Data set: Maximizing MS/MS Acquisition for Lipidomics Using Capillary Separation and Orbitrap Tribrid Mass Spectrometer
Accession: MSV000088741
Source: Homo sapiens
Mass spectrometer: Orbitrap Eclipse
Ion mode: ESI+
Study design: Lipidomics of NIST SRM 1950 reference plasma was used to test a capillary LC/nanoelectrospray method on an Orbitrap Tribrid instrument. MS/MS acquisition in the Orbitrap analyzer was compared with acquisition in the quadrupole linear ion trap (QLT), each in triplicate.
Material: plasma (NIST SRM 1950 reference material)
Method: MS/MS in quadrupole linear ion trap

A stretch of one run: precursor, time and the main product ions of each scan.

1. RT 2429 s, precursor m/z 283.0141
Ion m/z|abundance
142.0760|100
88.0721|37

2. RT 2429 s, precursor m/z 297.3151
Ion m/z|abundance
282.8580|14
281.1060|18
228.9771|15
226.9950|100
225.9960|17
225.0710|37
111.0700|11
97.0981|18
95.0740|11
92.9951|18
90.9590|18
82.9830|16
81.0601|35
73.0200|31
71.0011|18
69.0971|27
56.8930|38
54.9170|55

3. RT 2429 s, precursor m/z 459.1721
Ion m/z|abundance
383.4060|82
300.2601|20
299.7870|35
298.9500|47
296.1210|24
240.2120|51
239.1350|48
226.1231|54
225.0150|58
221.1181|39
167.9201|36
167.0210|45
159.0190|100
149.9491|26
148.9881|43
118.9771|21
91.0501|18
73.0610|22

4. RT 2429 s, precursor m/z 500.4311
Ion m/z|abundance
483.2450|3
444.3080|5
203.0741|23
175.1501|4
102.1310|7
74.0311|100
58.9690|5
55.9351|3

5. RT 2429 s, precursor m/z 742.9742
Ion m/z|abundance
701.1900|13
619.8990|88
578.0600|13
577.7040|15
537.9031|100
524.8810|24
510.7600|84
509.8530|9
495.9050|54
468.8710|34
453.7971|75
426.7090|31
425.7280|18
411.7300|50
398.7000|12
383.4410|9
355.8380|12
184.0750|47

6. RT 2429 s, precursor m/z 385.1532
Ion m/z|abundance
358.8480|16
301.1420|38
300.0870|16
297.0240|16
280.9540|17
241.0350|61
239.0231|26
227.0480|100
226.0901|26
225.0120|73
222.9680|39
221.9570|16
221.0961|25
167.0741|37
161.9471|23
149.0070|34
91.0370|23
73.0740|18

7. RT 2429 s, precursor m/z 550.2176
Ion m/z|abundance
510.9741|16
497.3680|4
468.8300|42
426.7610|62
384.7540|100
372.1590|4
371.1151|4
356.6730|33
242.0410|6
241.0680|6
240.0320|9
238.9481|4
227.9500|3
227.0060|5
225.0481|3
223.0141|5
221.0450|4
148.9371|4

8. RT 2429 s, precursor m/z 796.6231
Ion m/z|abundance
552.6560|5
551.4700|4
524.5201|5
523.4800|6
498.4431|4
185.0480|12
184.0930|100
100.0580|3
86.1130|8

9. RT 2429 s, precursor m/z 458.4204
Ion m/z|abundance
402.4250|6
358.7870|10
356.8660|8
308.2610|64
307.1991|7
203.0761|48
198.9961|11
185.1510|15
180.9580|40
157.1590|9
153.0650|21
147.1711|6
132.9630|14
127.0851|100
121.0170|11
102.0950|8
88.1230|12
70.9860|14

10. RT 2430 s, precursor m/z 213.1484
Ion m/z|abundance
195.0611|15
185.0530|20
171.0860|22
156.8721|17
141.0340|44
135.0820|19
126.0880|31
111.0780|20
98.9941|68
97.0940|20
93.0310|15
83.0770|18
81.0341|16
79.0901|13
72.9240|12
69.0291|100
56.9680|46
54.9860|52

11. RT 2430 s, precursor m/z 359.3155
Ion m/z|abundance
341.2320|12
270.1130|16
269.1310|6
225.1360|4
176.8931|4
149.0281|3
123.0200|4
111.0370|4
109.0010|5
99.0490|100
97.0400|5
95.0210|8
85.0411|5
80.9520|6
71.0680|10
68.9880|4
56.9560|12
54.9090|9

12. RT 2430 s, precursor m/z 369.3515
Ion m/z|abundance
357.8091|26
355.2780|7
354.8970|9
301.0280|10
299.0590|6
285.0170|47
268.9460|8
167.0611|7
150.9561|6
149.0871|11
146.9960|42
128.9850|100
110.9881|84
101.1021|48
91.0780|24
73.0620|32
71.0441|22
56.9610|18

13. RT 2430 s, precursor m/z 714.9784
Ion m/z|abundance
605.0300|5
577.9880|5
513.8781|5
509.9490|8
467.9250|7
425.8580|7
369.4271|100
287.2330|5
243.1980|7
215.2500|5
189.1361|5
175.1600|7
161.0950|13
149.1220|5
147.1560|14
135.1640|7
109.1290|6
95.0720|6

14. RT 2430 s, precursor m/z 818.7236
Ion m/z|abundance
818.7170|20
759.5300|12
635.4080|8
575.4811|10
573.7120|13
549.5410|7
547.4210|20
545.4060|9
521.5380|10
519.4190|11
186.0830|6
185.1340|13
184.0760|100
148.9550|6
109.1010|8
95.1180|8
83.0330|5
81.0540|6

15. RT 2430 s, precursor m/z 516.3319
Ion m/z|abundance
481.4101|4
460.4510|4
386.3360|3
355.3000|23
354.9680|10
350.3700|5
327.1100|15
284.7110|4
260.2711|5
154.9920|4
135.0900|4
127.1450|6
119.0940|18
102.0851|100
85.0781|11

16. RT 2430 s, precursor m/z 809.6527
Ion m/z|abundance
750.6010|13
626.5731|18
604.6840|4
185.1001|14
184.1651|100
183.8361|7
146.9310|5

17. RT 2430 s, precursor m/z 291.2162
Ion m/z|abundance
273.3130|25
255.1871|15
231.0881|13
212.9951|13
197.1020|28
179.0311|30
161.0430|12
135.0520|14
123.1610|31
121.0591|100
109.0400|29
104.9920|40
95.1320|31
84.9791|13
81.0840|16
71.0700|16
58.9471|12
56.9851|36

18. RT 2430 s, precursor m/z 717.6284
Ion m/z|abundance
717.6230|70
607.9600|25
581.1270|15
580.6820|18
576.4321|14
523.8150|31
512.9110|41
485.8920|14
470.8740|23
443.7731|14
428.8281|52
386.9260|16
372.3800|35
371.3540|100
370.7320|13
370.3640|63
184.0030|69
147.0610|23

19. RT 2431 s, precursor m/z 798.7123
Ion m/z|abundance
426.8111|3
186.0681|4
184.8900|5
183.9940|100
125.0360|3
85.0670|5

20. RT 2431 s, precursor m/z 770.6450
Ion m/z|abundance
736.7401|4
647.6560|5
185.0540|17
184.0760|100
125.0470|6
81.0360|3
74.0541|69

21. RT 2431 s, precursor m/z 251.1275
Ion m/z|abundance
233.0470|15
209.0981|3
205.1501|3
195.0220|4
191.0720|3
177.0660|4
163.1120|3
159.0780|5
153.0240|5
149.0921|26
134.9920|3
119.9910|9
105.1070|4
98.9670|19
95.0760|8
58.9790|100
56.9880|11
40.9110|3

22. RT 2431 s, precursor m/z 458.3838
Ion m/z|abundance
440.2431|5
402.0921|7
315.1561|10
308.7450|10
308.3701|53
265.2040|5
250.3031|8
203.1400|38
199.0130|16
185.0461|16
180.9591|18
153.1361|14
133.0390|7
127.1171|100
121.1400|5
87.9950|18
85.1070|10
71.0840|7

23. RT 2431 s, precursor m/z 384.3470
Ion m/z|abundance
356.7870|100
356.2170|3
338.3500|14
328.0051|6
321.3351|5
247.2151|4
202.1530|9
196.8490|4
123.0370|6
117.0430|3
111.1120|4
102.1320|5
97.0711|4
95.0410|7
83.0560|6
71.0421|3
58.9300|17
56.9870|10

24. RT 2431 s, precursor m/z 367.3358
Ion m/z|abundance
354.8711|14
350.2591|9
257.1850|7
244.2551|7
230.0731|8
198.1320|27
197.7690|8
196.9400|23
173.0570|8
162.0930|8
161.0371|9
147.1680|8
134.9801|12
109.1190|10
101.0880|100
95.0200|13
81.0380|11
56.9911|7

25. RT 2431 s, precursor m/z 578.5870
Ion m/z|abundance
536.7921|43
494.9620|22
265.1780|31
135.0720|39
123.1461|45
121.1440|33
111.1180|38
109.0110|52
97.0750|30
96.0951|29
95.1260|100
85.0890|48
84.0660|27
83.1170|79
81.0330|90
71.0611|32
69.0810|43
66.9761|28

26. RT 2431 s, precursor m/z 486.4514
Ion m/z|abundance
433.3831|6
430.6891|5
430.2210|3
415.2180|4
403.0430|5
402.7040|8
402.3391|5
374.7601|9
374.1440|6
360.2410|4
359.1010|5
358.7301|8
358.1960|10
284.6991|8
184.0881|5
114.1211|5
81.0340|4
59.9511|100

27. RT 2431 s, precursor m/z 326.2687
Ion m/z|abundance
266.1930|12
242.0281|94
183.0331|29
165.0950|10
122.9571|10
121.1370|34
117.1090|16
102.1180|11
101.1010|8
95.0661|11
89.0881|23
87.9670|21
85.0530|22
83.0530|15
71.0711|24
61.8910|14
58.9771|100
57.0100|51

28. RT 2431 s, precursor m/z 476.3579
Ion m/z|abundance
381.3670|18
369.1540|76
355.0630|10
313.1290|17
299.0691|86
295.0660|80
284.9190|5
281.0800|17
239.0121|100
226.9950|9
225.0600|83
223.0311|4
221.0900|69
166.9861|46
149.0190|48
117.1230|5
91.0950|8
72.9570|13

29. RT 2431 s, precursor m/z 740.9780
Ion m/z|abundance
705.8760|15
618.0240|18
617.6490|22
557.1611|14
536.2841|25
535.7870|28
508.8500|44
493.8921|16
480.9521|19
467.4670|15
467.1200|23
439.9230|17
439.3580|19
359.2460|17
185.9850|36
185.1351|26
183.9850|100
86.0851|28

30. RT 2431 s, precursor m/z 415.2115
Ion m/z|abundance
345.8911|9
216.1730|4
202.0270|5
150.9241|3
134.9271|4
129.1421|5
120.1311|58
119.0620|100
111.0640|7
99.0550|3
91.0460|5
74.0490|7
72.9430|7
57.0000|4

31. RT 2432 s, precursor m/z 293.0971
Ion m/z|abundance
275.1471|5
237.1190|10
232.9000|8
219.1840|5
209.2230|5
197.0830|10
193.0931|5
191.1321|5
177.0820|6
149.0790|21
122.9861|100
101.0490|83
97.1110|6
95.0701|10
83.1021|6
71.0320|5
58.9730|8
57.0251|13

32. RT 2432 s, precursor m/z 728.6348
Ion m/z|abundance
710.7320|37
669.4150|63
623.4960|24
545.3770|44
520.2471|24
511.0500|29
499.1131|27
469.3850|36
455.4751|24
392.3751|41
369.2840|62
339.2570|53
337.1310|100
184.2000|87
180.8700|27
170.8770|30
123.0670|36
95.1071|25

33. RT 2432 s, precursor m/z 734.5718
Ion m/z|abundance
185.0800|13
184.0170|100

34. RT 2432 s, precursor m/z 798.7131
Ion m/z|abundance
549.4871|4
543.3950|4
521.4030|5
184.0730|100
103.0871|4
86.1130|4

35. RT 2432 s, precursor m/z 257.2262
Ion m/z|abundance
201.0820|54
183.0700|65
175.0950|43
161.1030|50
149.0721|28
147.0691|76
142.1541|34
135.9590|29
135.1760|52
133.1701|62
123.0690|27
121.0770|34
96.9910|33
95.1200|53
85.0041|29
81.0511|62
57.0081|100
55.0021|45

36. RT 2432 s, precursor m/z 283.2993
Ion m/z|abundance
142.0710|100
88.1001|36
54.9590|10

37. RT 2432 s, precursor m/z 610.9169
Ion m/z|abundance
514.9330|13
514.6040|13
510.9341|18
468.7711|12
441.8430|14
426.8910|23
384.7400|19
356.0521|100
355.0570|71
300.0881|16
299.3061|10
298.8770|13
285.7780|9
284.8371|15
239.9501|13
239.0270|20
222.0990|10
221.0651|25

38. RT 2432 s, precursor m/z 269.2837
Ion m/z|abundance
213.1520|5
123.1530|3
109.1090|4
99.1271|100
97.0680|4
95.0280|3
83.0820|4
71.0410|4
69.0450|7
56.9540|10

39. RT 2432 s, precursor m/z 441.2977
Ion m/z|abundance
381.3900|4
381.0760|4
352.0821|33
265.3000|5
181.0000|8
159.0030|10
153.0270|4
109.0440|5
102.0730|5
99.0670|100
95.1231|3
69.0430|3

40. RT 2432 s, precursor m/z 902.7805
Ion m/z|abundance
902.7930|84
646.5530|5
603.6260|4
598.5690|4
184.0050|5
100.0860|11
83.0860|3
74.0081|100

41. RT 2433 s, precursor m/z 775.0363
Ion m/z|abundance
714.9680|16
605.0031|9
577.9720|8
563.9951|6
541.8630|13
525.9150|5
513.8281|12
510.0291|20
482.8760|7
467.8380|11
440.7811|5
426.1680|4
425.7660|10
398.7031|5
384.1090|5
315.3231|100
314.2940|49
184.0470|9

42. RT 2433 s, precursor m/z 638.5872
Ion m/z|abundance
603.7460|15
603.4020|13
582.1890|9
540.9390|5
515.0290|5
486.8000|9
369.3330|100
340.3640|6
339.2690|35
203.1880|6
175.1230|6
147.0740|9
135.1131|7
111.1261|6
109.0361|8
94.9920|9
83.0961|5
81.0880|5

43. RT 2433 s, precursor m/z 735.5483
Ion m/z|abundance
185.0790|14
184.0741|100

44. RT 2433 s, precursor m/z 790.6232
Ion m/z|abundance
731.4971|3
186.0640|8
185.0820|25
184.0081|100
86.0410|5

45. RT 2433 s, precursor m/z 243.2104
Ion m/z|abundance
187.0491|74
173.0390|45
161.0930|57
159.0660|45
149.0670|41
147.1521|67
135.0181|57
123.1300|39
121.1050|33
113.0271|48
109.1500|58
107.1440|47
105.1230|53
102.0620|32
83.0000|44
81.0420|57
57.0051|82
54.8970|100

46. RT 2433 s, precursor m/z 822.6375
Ion m/z|abundance
577.5441|82
576.5650|62
575.5230|13
551.5090|23
550.4940|19
549.5230|100
548.4880|81
547.5570|18
525.5081|85
524.5350|82
523.5220|40
522.5300|14
211.1370|8
184.0271|22
123.1610|9
109.0660|12
95.0691|21
81.0240|16

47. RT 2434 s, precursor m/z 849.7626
Ion m/z|abundance
604.5920|39
603.5660|38
602.5840|13
578.5370|42
577.5360|58
576.5551|71
575.5400|59
574.5261|22
552.5300|64
551.5380|100
550.4771|82
549.5450|54
548.5610|24
123.1451|9
109.1090|14
95.1190|24
83.1031|9
81.0741|21

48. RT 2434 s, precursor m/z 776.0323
Ion m/z|abundance
715.9830|61
606.0960|50
591.9990|23
578.9711|37
564.8300|15
552.8120|21
542.8190|88
526.9330|16
514.7161|69
510.9481|100
483.8730|42
468.8920|75
467.9320|18
441.7210|28
426.8510|70
400.9120|25
384.7060|50
316.3500|16

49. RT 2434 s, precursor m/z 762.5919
Ion m/z|abundance
186.0650|10
185.0930|28
184.0670|100

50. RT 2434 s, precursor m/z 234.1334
Ion m/z|abundance
219.0930|6
217.0800|100
216.0220|9
205.8770|8
199.2370|12
192.0570|7
173.0630|95
154.9960|73
129.0531|15
122.0160|6
111.0751|57
101.0920|12
93.0780|8
88.9860|10
82.9731|18
70.8890|14
56.9531|13
54.9921|21

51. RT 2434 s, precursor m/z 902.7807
Ion m/z|abundance
886.6520|5
627.5280|23
624.3810|4
622.5131|6
575.5110|3
573.5200|4
536.9650|5
524.4100|4
341.2670|9
259.2790|4
245.1990|4
203.1171|4
184.0630|27
110.9550|4
85.0771|31
76.0490|6
75.0350|19
74.0741|100

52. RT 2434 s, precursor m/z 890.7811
Ion m/z|abundance
805.6551|23
746.6251|9
711.7411|7
708.0891|11
622.4630|31
606.4630|10
603.4431|31
593.5090|7
577.5480|77
576.5161|14
575.5961|50
300.9020|7
184.0130|12
148.9910|10
95.0490|12
90.9831|7
88.0701|100
82.9871|15

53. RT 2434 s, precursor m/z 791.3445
Ion m/z|abundance
775.2830|5
733.5650|4
547.5551|8
519.5220|5
315.2820|25
314.2010|14
184.0210|100
85.9970|4

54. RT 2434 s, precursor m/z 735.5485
Ion m/z|abundance
701.5081|6
678.5471|7
663.6990|7
658.7980|6
607.4130|22
575.5690|7
539.9391|9
511.0421|8
495.2090|13
482.9481|7
468.9810|6
468.4430|8
367.0980|10
186.1040|12
185.1470|23
184.0370|100
150.0530|6
97.0380|6

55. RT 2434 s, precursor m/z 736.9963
Ion m/z|abundance
659.3530|35
658.9660|100
620.2441|31
619.7441|60
584.8250|25
568.0430|24
553.0570|46
552.7370|42
542.5430|25
537.8491|32
526.7761|25
511.0710|52
510.6940|47
468.7121|49
426.7421|32
384.7100|75
357.1830|41
355.1131|25

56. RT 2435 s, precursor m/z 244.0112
Ion m/z|abundance
217.1910|21
216.8520|19
189.2080|25
171.0840|27
162.8620|100
160.9541|74
146.9091|22
144.9620|63
133.1390|20
119.0740|39
99.0150|68
94.9980|19
91.0000|22
84.0610|50
83.0750|61
56.8950|32
55.9010|19
54.9680|61

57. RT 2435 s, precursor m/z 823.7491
Ion m/z|abundance
640.6680|14
578.5211|99
577.5070|92
576.5720|39
551.4150|13
550.5280|86
549.4990|85
548.4921|51
526.5610|78
525.5071|100
524.4480|62
523.5050|32
184.0611|46
123.1480|13
109.1360|16
95.0880|21
83.0710|14
81.0650|16

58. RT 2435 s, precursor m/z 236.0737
Ion m/z|abundance
219.0650|100
194.1271|4
180.0211|27
179.0600|13
176.0830|6
171.0401|5
159.0250|4
140.8930|50
123.9000|4
105.0240|9
104.0900|12
102.0951|13
95.1230|47
77.0021|6
73.9820|5
58.0790|12
56.9371|46
55.9240|8

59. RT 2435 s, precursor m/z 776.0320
Ion m/z|abundance
718.0760|57
608.0760|49
593.9401|17
580.9041|46
566.8090|15
555.0090|19
544.8821|49
528.8310|18
516.8780|52
512.8870|100
485.8820|25
471.1050|17
470.7060|48
469.9170|15
443.7910|22
428.7780|48
386.7690|38
358.7940|22

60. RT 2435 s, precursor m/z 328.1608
Ion m/z|abundance
243.8571|9
239.0280|100
233.9391|4
227.0200|4
224.9500|35
221.0741|65
216.0630|4
174.9800|3
153.9511|4
153.0330|4
149.1391|5
111.1451|6
99.0650|24
91.0660|6
85.0421|6
73.0330|11
56.8950|14

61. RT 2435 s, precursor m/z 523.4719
Ion m/z|abundance
506.3560|25
240.2251|25
211.1160|37
184.0220|100
137.1370|23
123.0861|28
109.0820|55
104.0900|84
97.1141|31
96.0970|23
86.0870|18
85.0940|59
83.0300|43
72.0790|17
70.9490|88
69.0630|27
67.0030|18
56.9900|52

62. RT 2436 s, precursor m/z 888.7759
Ion m/z|abundance
844.9171|29
692.1160|31
659.5301|43
623.4960|38
589.3641|22
577.6191|100
568.6251|27
532.9000|21
490.2031|29
488.0840|22
449.0980|20
341.3970|24
284.8650|20
283.9581|20
277.0690|30
264.2650|23
207.1081|22
184.0490|49

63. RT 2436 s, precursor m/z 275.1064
Ion m/z|abundance
257.0930|24
229.2420|11
205.0520|11
201.1270|16
197.0230|38
136.9690|8
135.0180|14
123.1360|22
121.0491|10
111.0221|8
109.0590|12
107.0760|8
105.0250|100
95.0400|17
83.0330|10
81.0800|11
71.0331|9
57.0101|15

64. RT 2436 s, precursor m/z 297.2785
Ion m/z|abundance
282.9180|15
281.0421|12
228.9730|12
227.0130|100
226.0510|14
225.0011|44
132.9670|12
121.0280|11
111.1420|14
97.0751|19
94.9960|11
90.9970|26
83.0910|15
81.0510|25
73.0180|18
70.9330|17
56.9690|32
54.9041|44

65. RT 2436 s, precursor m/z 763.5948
Ion m/z|abundance
763.5900|18
639.5870|4
286.0901|4
186.0400|21
184.9840|50
184.0660|100

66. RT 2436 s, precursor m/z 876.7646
Ion m/z|abundance
876.7680|65
620.5400|8
605.8921|7
605.4340|15
604.6780|30
603.4460|20
579.5450|17
578.5520|31
578.0530|5
577.5421|55
576.5291|35
575.5181|18
574.4220|10
184.0060|49
121.1010|5
109.0450|9
81.0531|13
73.9331|100

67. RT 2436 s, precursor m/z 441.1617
Ion m/z|abundance
370.9880|6
370.6800|6
370.3710|4
357.0390|9
352.1870|32
181.0121|6
159.0680|10
153.0721|4
98.9940|100

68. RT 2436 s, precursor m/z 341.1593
Ion m/z|abundance
324.9830|29
322.9711|4
305.3750|3
269.0110|7
267.1330|3
149.0770|3
109.0690|4
98.9881|100
97.0440|7
95.0530|6
91.0150|60
83.0510|4
81.0820|8
74.9450|4
73.0480|68
71.0701|9
56.9211|19
54.9440|18

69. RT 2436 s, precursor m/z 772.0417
Ion m/z|abundance
713.0180|44
575.9630|41
540.0720|33
507.9310|33
465.9500|41
438.9480|29
381.8690|43
370.0450|27
300.1160|36
299.0400|46
296.0791|31
295.0050|51
239.1250|100
224.8701|30
221.1200|90
184.0080|84
167.0930|31
148.9481|39

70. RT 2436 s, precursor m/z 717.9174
Ion m/z|abundance
607.9660|51
580.9670|73
565.9910|36
544.9670|39
523.9301|39
516.7220|28
513.0081|100
485.7700|38
470.9420|92
428.7950|77
387.1731|27
386.6780|45
372.2770|52
371.3930|75
370.2610|47
369.3280|37
358.6780|31
184.0590|55

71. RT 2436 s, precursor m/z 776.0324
Ion m/z|abundance
718.9230|100
581.8380|72
567.8740|41
566.8750|61
556.0620|52
555.2051|43
546.2630|35
513.8970|62
512.8170|50
510.9590|48
497.9841|61
486.8101|61
471.8470|89
443.7650|34
429.8060|51
428.7520|46
386.8021|37
285.3141|35

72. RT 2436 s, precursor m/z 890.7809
Ion m/z|abundance
864.0460|11
856.5560|12
840.4970|16
806.5840|56
761.8710|10
747.5851|35
652.0510|11
624.2690|10
623.5240|25
611.3511|15
578.5600|54
577.4950|43
576.8310|9
527.3641|10
454.6850|14
301.0731|10
95.0520|10
88.1131|100

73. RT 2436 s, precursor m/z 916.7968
Ion m/z|abundance
832.6951|6
773.5690|8
673.4400|6
649.8690|4
649.4920|18
604.7480|3
604.4260|5
603.5670|13
602.5881|4
114.0921|4
89.0471|14
88.1070|100

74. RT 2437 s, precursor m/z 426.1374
Ion m/z|abundance
409.4321|9
408.4660|10
383.8120|69
369.8370|13
357.9820|8
356.0520|100
297.3631|8
270.9350|25
264.2331|10
234.2621|10
228.9761|81
221.9831|9
204.9390|10
202.1401|13
102.0860|10
100.9781|46
99.1210|11
85.0890|16
